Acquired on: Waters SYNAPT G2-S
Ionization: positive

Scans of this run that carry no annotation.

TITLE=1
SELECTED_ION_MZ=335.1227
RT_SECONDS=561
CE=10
# MZ Height
75.0779 0.06
86.0660 0.08
105.0682 0.05
135.1183 0.12
171.8554 0.08
246.9127 0.05
253.1031 0.08
302.2009 0.06
307.7355 0.06
335.1233 1.00

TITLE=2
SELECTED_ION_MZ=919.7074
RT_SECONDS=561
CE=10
# MZ Height
170.1560 0.04
509.6190 0.04
539.3727 0.04
600.4039 0.05
646.7283 0.07
797.2145 0.05
806.3851 0.06
838.8164 0.04
883.0537 0.04
919.7026 1.00

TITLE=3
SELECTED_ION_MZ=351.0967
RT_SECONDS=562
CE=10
# MZ Height
73.0670 0.20
82.8663 0.08
110.0972 1.00
219.2084 0.18
247.0244 0.08
254.8672 0.12
302.0385 0.08
308.1490 0.12
313.0171 0.14
331.9471 0.17

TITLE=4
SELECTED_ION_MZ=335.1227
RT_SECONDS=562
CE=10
# MZ Height
87.0590 0.01
121.1006 0.02
122.8604 0.01
137.1326 0.02
144.9930 0.01
263.2296 0.01
267.3092 0.01
294.0320 0.03
335.1226 1.00

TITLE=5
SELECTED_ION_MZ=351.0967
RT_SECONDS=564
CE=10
# MZ Height
79.7366 0.41
94.5206 0.38
113.4116 0.41
117.2728 0.38
122.2761 0.49
180.5866 0.41
235.4002 0.38
351.0931 1.00

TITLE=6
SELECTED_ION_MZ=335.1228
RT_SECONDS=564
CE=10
# MZ Height
81.0400 0.09
95.0836 0.04
172.9444 0.03
175.0011 0.04
180.8444 0.07
243.2946 0.03
274.0571 0.03
278.8385 0.04
293.6875 0.03
335.1234 1.00

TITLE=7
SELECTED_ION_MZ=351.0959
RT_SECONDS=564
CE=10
# MZ Height
57.9731 0.77
143.8699 0.44
169.8463 0.40
189.8753 0.29
247.2751 0.46
271.8433 0.31
304.9962 0.38
314.9110 0.56
324.2771 0.44
347.1419 1.00

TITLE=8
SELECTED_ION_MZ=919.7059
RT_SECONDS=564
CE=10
# MZ Height
374.2139 0.06
635.6879 0.13
694.0312 0.11
879.0905 0.10
889.0908 0.12
894.6993 0.12
894.7148 0.14
895.9619 0.09
898.8019 0.11
919.7032 1.00

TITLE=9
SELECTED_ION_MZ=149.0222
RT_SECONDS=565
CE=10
# MZ Height
63.7738 0.43
104.0169 0.38
121.0286 0.48
126.3803 1.00
149.0243 0.57

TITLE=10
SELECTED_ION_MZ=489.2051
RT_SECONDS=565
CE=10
# MZ Height
55.0159 0.08
261.0076 0.06
299.8095 0.07
316.8844 0.11
371.0020 0.08
410.9927 0.11
432.3065 0.20
489.2077 1.00

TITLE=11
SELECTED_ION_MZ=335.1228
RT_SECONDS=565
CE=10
# MZ Height
52.9040 0.06
63.0310 0.06
161.2049 0.07
164.8552 0.07
263.7435 0.06
303.2936 0.16
335.1243 1.00

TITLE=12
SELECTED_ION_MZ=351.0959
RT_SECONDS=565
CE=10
# MZ Height
117.0910 0.50
165.8698 0.78
175.9942 0.39
177.1096 0.86
199.0478 1.00
